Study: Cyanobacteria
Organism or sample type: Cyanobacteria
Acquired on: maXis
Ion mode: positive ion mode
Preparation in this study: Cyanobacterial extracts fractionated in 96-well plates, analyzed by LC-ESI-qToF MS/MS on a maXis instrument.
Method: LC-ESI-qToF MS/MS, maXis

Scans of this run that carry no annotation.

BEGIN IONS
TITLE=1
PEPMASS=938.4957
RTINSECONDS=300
478.232 100
479.235 56
480.230 93
481.233 32
482.234 5
END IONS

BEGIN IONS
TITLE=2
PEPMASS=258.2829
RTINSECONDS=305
123.117 67
137.100 43
141.164 44
147.114 53
173.129 38
185.106 38
189.161 100
207.169 60
226.941 38
256.264 51
END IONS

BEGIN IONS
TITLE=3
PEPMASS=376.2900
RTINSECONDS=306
121.063 12
164.069 6
239.117 10
243.210 7
301.166 9
307.241 6
344.256 100
345.261 22
346.266 8
350.087 7
END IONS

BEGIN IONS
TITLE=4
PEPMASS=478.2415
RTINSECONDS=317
116.931 1
133.108 1
170.048 1
261.115 1
373.770 1
430.221 1
444.271 1
476.217 2
476.484 1
478.235 100
END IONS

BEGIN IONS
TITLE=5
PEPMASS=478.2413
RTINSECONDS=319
61.949 23
168.003 23
241.852 24
333.149 23
343.122 23
380.308 24
438.130 23
457.366 27
457.967 22
476.213 100
END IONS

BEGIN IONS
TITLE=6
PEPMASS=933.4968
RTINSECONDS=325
328.224 2
364.211 2
396.904 2
478.231 100
479.233 25
480.121 2
480.229 34
481.230 6
826.769 2
END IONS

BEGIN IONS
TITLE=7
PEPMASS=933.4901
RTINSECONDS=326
364.199 2
415.259 2
478.231 100
479.232 37
480.228 42
481.230 13
482.247 3
END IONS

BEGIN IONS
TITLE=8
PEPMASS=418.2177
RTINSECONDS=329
175.056 80
260.209 75
262.126 95
263.129 82
265.157 97
275.167 82
314.205 85
338.976 88
344.672 100
394.686 88
END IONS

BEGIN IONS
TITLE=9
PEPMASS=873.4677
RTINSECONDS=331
319.139 7
418.209 42
419.208 8
420.208 14
439.205 7
442.255 6
478.233 100
479.235 17
480.227 28
481.229 10
END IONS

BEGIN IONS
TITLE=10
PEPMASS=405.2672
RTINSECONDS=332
127.975 75
134.069 90
142.076 82
158.970 80
223.149 88
307.740 75
317.065 100
347.281 85
384.234 75
402.230 92
END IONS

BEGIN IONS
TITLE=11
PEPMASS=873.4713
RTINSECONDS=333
162.066 10
167.032 10
218.088 9
418.208 14
420.255 10
478.229 100
479.236 26
480.228 28
489.204 9
807.402 10
END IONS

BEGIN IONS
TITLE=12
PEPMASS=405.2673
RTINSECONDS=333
133.062 80
169.039 81
216.080 85
239.866 88
257.110 76
301.176 88
334.169 100
359.173 73
373.227 80
403.209 78
END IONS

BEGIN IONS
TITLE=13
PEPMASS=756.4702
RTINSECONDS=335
169.816 9
301.174 9
353.743 10
361.235 100
362.239 45
363.255 14
418.207 23
419.216 19
420.218 13
421.230 13
END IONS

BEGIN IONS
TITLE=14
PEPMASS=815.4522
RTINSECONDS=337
418.023 8
418.209 100
419.212 24
420.219 43
421.219 17
422.219 32
439.163 8
478.233 17
478.466 9
636.138 8
END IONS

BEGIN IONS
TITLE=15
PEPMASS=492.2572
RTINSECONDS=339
128.959 86
130.024 71
220.949 90
293.206 100
359.234 78
424.182 83
447.662 100
463.191 76
472.156 79
474.876 81
END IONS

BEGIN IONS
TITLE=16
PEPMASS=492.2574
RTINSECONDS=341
143.081 75
254.138 79
255.043 75
340.098 78
394.034 90
404.109 84
430.229 78
458.798 94
472.216 100
475.215 79
END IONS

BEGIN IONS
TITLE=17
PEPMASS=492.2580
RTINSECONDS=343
492.249 100
END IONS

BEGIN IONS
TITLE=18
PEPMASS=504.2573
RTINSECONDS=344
148.072 38
164.072 37
228.058 45
230.060 100
335.139 37
379.175 37
384.785 36
447.200 39
486.242 36
501.307 40
END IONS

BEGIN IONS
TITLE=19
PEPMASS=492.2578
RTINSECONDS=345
492.249 100
END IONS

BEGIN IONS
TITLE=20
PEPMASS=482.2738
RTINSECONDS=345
181.039 22
190.084 20
209.037 19
210.038 18
396.249 19
450.238 100
451.238 42
452.232 44
479.234 26
482.270 32
END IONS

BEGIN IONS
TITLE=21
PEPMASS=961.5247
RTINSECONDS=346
480.234 2
492.185 3
492.247 100
493.252 17
494.244 27
495.242 7
496.245 3
504.245 4
505.248 3
506.248 2
END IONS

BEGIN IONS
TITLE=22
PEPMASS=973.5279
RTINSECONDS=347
424.468 7
492.244 29
493.246 9
493.279 11
495.246 11
504.244 100
505.245 32
506.246 36
507.246 15
508.278 11
END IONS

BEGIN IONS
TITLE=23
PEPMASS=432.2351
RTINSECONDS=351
187.064 54
226.953 100
295.190 52
373.804 50
383.034 50
391.194 52
413.130 49
414.190 50
429.214 59
430.700 48
END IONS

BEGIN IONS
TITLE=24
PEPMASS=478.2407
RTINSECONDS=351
97.066 51
130.101 52
140.912 61
162.089 49
173.061 58
337.201 52
338.112 52
438.184 53
476.216 100
476.383 53
END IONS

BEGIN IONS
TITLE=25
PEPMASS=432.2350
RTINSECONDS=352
432.228 100
END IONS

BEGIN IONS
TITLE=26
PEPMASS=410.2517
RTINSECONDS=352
136.073 6
154.040 11
155.025 50
157.021 20
172.052 27
174.051 6
378.219 100
379.221 33
380.216 54
381.217 8
END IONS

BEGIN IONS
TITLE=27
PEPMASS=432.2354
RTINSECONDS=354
432.228 100
432.282 1
END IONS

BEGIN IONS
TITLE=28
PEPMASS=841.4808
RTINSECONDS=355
432.228 100
433.230 22
434.225 31
435.226 9
END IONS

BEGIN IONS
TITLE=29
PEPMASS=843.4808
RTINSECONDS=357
226.949 4
432.227 100
433.228 32
434.224 38
435.228 11
436.227 3
END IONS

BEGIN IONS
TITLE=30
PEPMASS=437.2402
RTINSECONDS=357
76.901 3
179.042 3
181.136 2
185.090 3
370.862 3
378.224 2
433.236 3
434.224 100
435.165 4
435.227 61
END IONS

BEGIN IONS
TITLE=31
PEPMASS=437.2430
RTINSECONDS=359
210.112 8
267.102 6
352.857 6
363.191 6
363.221 7
388.181 6
393.249 6
434.224 100
435.153 7
435.226 34
END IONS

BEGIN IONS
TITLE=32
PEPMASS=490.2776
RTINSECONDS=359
187.056 44
279.060 48
288.920 100
294.124 46
303.201 44
322.397 49
387.037 44
423.305 49
429.227 42
487.291 59
END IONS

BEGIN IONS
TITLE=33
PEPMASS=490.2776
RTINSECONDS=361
140.067 73
288.931 100
332.844 70
343.177 72
348.280 70
383.143 84
419.191 73
423.125 77
455.177 78
469.496 83
END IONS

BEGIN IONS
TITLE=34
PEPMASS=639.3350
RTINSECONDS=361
169.135 11
176.032 11
254.148 9
298.174 15
364.137 9
365.203 10
397.134 10
421.191 11
447.172 24
639.327 100
END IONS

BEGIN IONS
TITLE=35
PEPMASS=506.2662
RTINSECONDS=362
195.100 7
220.180 5
234.112 5
279.200 5
301.173 5
302.812 5
421.906 6
474.224 5
481.378 5
504.248 100
END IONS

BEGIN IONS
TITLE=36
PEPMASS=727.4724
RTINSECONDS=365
174.060 81
213.097 81
315.929 85
343.216 93
493.949 80
600.933 76
607.223 89
658.270 85
680.437 100
723.927 96
END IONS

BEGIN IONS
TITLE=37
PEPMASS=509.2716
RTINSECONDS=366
143.108 9
171.059 7
217.942 8
337.790 8
383.650 8
451.486 8
481.514 8
506.262 100
507.263 64
507.327 10
END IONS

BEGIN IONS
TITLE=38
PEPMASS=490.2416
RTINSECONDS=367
456.246 100
END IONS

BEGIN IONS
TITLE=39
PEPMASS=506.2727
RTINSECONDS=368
163.995 27
187.963 28
215.141 34
240.014 32
292.225 31
310.136 33
406.192 31
470.292 28
470.557 37
504.255 100
END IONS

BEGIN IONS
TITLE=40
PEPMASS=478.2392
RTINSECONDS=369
189.050 18
208.048 14
254.169 16
284.073 21
307.112 16
390.470 18
423.218 18
446.219 15
476.217 100
476.317 14
END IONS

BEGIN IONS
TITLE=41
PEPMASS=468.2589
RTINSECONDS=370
177.052 14
213.032 35
230.054 19
232.051 14
419.215 13
436.221 100
437.226 18
438.225 32
466.265 31
466.524 15
END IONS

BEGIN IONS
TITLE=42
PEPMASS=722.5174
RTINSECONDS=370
147.080 86
164.122 96
178.119 91
214.135 80
223.066 80
371.166 89
478.247 87
676.874 84
705.467 100
720.406 86
END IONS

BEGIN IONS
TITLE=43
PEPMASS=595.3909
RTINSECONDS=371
119.047 97
151.073 69
158.962 69
253.149 92
331.658 93
367.192 76
507.250 81
508.349 75
528.075 100
533.187 68
END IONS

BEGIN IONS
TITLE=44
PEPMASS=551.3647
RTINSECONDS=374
138.065 74
163.074 59
182.933 75
200.100 59
313.966 71
316.213 64
465.248 66
472.106 67
518.261 62
549.260 100
END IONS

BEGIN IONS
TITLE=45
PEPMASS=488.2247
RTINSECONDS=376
162.018 63
168.089 69
210.110 66
246.078 83
298.936 69
453.257 100
454.249 79
485.300 63
485.813 63
486.282 99
END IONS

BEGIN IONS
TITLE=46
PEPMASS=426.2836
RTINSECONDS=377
127.033 10
135.079 18
170.072 11
188.082 14
190.077 10
394.250 100
395.253 29
396.245 42
397.247 9
426.278 43
END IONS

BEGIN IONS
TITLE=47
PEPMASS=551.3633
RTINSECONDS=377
111.043 30
133.108 35
155.067 31
206.121 33
215.092 32
287.151 31
377.727 37
411.097 33
465.242 47
549.224 100
END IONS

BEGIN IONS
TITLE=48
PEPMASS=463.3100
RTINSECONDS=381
166.087 100
185.057 83
188.919 78
219.092 87
324.752 79
377.190 90
398.193 81
436.747 97
448.258 87
460.274 98
END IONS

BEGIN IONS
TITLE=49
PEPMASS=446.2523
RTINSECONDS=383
394.250 100
396.246 62
426.273 58
END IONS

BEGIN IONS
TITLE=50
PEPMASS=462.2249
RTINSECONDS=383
111.041 80
183.100 62
188.061 83
243.117 73
269.001 73
377.186 80
382.216 100
428.250 83
434.902 70
455.270 80
END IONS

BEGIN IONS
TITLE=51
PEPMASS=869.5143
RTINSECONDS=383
446.243 100
447.246 25
448.240 27
449.243 6
END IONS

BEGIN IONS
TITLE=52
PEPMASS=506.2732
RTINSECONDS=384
155.062 38
230.107 35
294.185 26
342.148 100
344.148 30
344.251 28
394.208 27
503.248 38
503.756 33
504.253 63
END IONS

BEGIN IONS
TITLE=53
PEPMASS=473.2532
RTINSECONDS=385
171.038 36
226.104 43
302.241 32
342.151 100
346.141 36
360.153 32
394.229 37
410.178 39
426.247 38
462.199 36
END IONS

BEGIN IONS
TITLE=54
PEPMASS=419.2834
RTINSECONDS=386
105.071 25
167.068 58
168.057 100
169.040 68
212.053 24
293.133 24
333.173 25
390.271 35
391.272 29
392.234 70
END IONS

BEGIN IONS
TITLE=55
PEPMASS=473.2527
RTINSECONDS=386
136.073 37
168.061 34
171.036 33
302.248 56
342.152 100
344.144 45
394.214 39
395.226 30
426.242 46
462.204 76
END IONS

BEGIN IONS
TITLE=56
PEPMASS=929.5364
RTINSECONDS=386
446.243 100
447.246 21
448.242 25
449.243 6
506.264 10
507.268 3
508.263 4
END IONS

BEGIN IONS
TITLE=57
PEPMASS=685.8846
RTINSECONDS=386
443.234 93
443.737 46
444.235 100
444.734 43
445.235 18
445.730 15
473.246 10
474.247 19
475.242 10
683.439 25
END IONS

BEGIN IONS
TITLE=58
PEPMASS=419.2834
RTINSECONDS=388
105.069 21
133.101 15
148.074 15
169.036 48
183.148 17
189.086 18
207.168 16
263.129 16
333.163 21
392.229 100
END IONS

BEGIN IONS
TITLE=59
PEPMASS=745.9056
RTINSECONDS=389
165.051 19
460.225 20
485.292 20
487.277 20
503.253 100
503.757 63
504.254 52
504.753 42
505.256 50
743.445 20
END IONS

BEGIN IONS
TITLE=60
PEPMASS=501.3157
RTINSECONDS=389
155.035 28
218.059 39
322.201 35
370.178 28
452.258 100
453.250 35
466.200 32
484.280 48
485.280 54
486.279 53
END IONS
